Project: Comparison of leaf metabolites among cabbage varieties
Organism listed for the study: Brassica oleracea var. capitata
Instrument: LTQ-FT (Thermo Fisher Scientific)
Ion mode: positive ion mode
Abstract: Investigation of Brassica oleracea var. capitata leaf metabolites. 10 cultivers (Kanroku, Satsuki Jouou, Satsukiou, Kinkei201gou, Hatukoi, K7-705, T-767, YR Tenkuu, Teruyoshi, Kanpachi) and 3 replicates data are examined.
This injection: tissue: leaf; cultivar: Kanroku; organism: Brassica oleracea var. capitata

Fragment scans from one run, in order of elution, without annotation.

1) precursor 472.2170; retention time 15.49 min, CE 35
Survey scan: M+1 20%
very strong, > 50 %: 251.111

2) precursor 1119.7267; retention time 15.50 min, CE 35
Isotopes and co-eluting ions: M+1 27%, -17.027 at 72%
very strong, > 50 %: 409.123 / 909.118 / 1008.698 / 1061.611 | strong, 20–50 %: 648.366

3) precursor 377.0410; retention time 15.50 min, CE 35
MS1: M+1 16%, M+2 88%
very strong, > 50 %: 309.006 | strong, 20–50 %: 308.004

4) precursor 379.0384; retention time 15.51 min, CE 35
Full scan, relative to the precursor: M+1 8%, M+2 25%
very strong, > 50 %: 310.916 | strong, 20–50 %: 309.897

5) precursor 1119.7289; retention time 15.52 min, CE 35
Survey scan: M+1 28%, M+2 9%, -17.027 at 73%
very strong, > 50 %: 961.431 | strong, 20–50 %: 1008.365

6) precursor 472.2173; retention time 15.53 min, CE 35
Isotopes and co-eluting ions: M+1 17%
very strong, > 50 %: 251.113

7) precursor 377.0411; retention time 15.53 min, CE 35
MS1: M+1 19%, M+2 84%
very strong, > 50 %: 308.970 | strong, 20–50 %: 307.989

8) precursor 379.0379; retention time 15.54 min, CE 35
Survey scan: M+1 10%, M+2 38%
very strong, > 50 %: 310.970 | strong, 20–50 %: 309.992

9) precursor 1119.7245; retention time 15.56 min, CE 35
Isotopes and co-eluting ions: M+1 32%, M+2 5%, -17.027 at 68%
very strong, > 50 %: 458.067 / 610.717 / 782.528 / 953.859 / 956.046 | strong, 20–50 %: 935.102 / 961.875 / 1019.140 | medium, 5–20 %: 448.158

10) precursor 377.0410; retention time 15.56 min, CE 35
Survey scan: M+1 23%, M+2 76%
very strong, > 50 %: 308.958 | strong, 20–50 %: 307.993

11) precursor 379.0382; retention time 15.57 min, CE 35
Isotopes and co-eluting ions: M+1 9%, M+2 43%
very strong, > 50 %: 310.990 | strong, 20–50 %: 309.996

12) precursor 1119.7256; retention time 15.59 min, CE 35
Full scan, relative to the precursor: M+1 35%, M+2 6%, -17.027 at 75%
very strong, > 50 %: 855.371 / 987.131 / 1087.323 | strong, 20–50 %: 911.249

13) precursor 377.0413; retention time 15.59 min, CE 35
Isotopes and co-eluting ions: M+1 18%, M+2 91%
very strong, > 50 %: 308.989 | strong, 20–50 %: 307.972

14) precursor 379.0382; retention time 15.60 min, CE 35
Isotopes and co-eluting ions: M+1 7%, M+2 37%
very strong, > 50 %: 311.100 | strong, 20–50 %: 310.124

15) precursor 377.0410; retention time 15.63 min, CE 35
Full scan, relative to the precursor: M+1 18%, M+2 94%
very strong, > 50 %: 308.959 | strong, 20–50 %: 307.981

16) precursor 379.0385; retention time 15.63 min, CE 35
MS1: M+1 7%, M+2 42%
very strong, > 50 %: 310.960 | strong, 20–50 %: 309.955

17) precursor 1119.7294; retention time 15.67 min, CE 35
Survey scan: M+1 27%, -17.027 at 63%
very strong, > 50 %: 495.439

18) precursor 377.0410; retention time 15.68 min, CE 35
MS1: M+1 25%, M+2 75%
very strong, > 50 %: 308.970 | strong, 20–50 %: 308.002

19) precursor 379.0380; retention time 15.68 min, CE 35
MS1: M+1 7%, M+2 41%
very strong, > 50 %: 310.960 | strong, 20–50 %: 309.971

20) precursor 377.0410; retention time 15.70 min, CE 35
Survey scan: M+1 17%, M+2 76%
very strong, > 50 %: 309.000 | strong, 20–50 %: 308.009

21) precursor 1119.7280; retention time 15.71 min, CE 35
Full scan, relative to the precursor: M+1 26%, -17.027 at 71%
very strong, > 50 %: 1101.010 | strong, 20–50 %: 626.434 / 855.265

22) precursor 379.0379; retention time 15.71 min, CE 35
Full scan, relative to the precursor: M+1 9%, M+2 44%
very strong, > 50 %: 310.942 | strong, 20–50 %: 310.058

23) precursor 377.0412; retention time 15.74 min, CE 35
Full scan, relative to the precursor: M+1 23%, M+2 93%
very strong, > 50 %: 308.955 | strong, 20–50 %: 307.994

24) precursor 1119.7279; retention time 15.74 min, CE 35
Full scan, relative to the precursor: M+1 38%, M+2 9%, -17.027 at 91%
very strong, > 50 %: 609.455 / 855.221 / 962.310 | strong, 20–50 %: 1051.099 / 1098.350

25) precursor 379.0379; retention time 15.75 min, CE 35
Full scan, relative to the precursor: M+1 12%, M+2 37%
very strong, > 50 %: 310.988 | strong, 20–50 %: 310.028

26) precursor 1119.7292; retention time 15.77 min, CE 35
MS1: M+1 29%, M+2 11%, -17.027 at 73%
very strong, > 50 %: 822.721 / 855.194 / 948.763 | strong, 20–50 %: 646.597 / 649.618 / 1101.361 | medium, 5–20 %: 1091.969

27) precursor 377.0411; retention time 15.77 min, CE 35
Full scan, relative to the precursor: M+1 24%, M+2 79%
very strong, > 50 %: 308.977 | strong, 20–50 %: 308.010

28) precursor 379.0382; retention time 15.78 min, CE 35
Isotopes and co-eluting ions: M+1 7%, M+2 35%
very strong, > 50 %: 311.025 | strong, 20–50 %: 310.062

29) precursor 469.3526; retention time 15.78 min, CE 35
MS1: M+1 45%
very strong, > 50 %: 307.214 / 433.467 / 450.727 / 454.385 / 460.313 | strong, 20–50 %: 162.001 / 169.215 / 292.122 / 335.001 / 339.996 / 354.115 / 379.437 / 384.953 / 411.215 / 413.755 / 423.001 / 439.191 / 451.360

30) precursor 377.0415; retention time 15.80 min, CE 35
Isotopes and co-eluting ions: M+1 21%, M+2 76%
very strong, > 50 %: 309.009 | strong, 20–50 %: 307.993
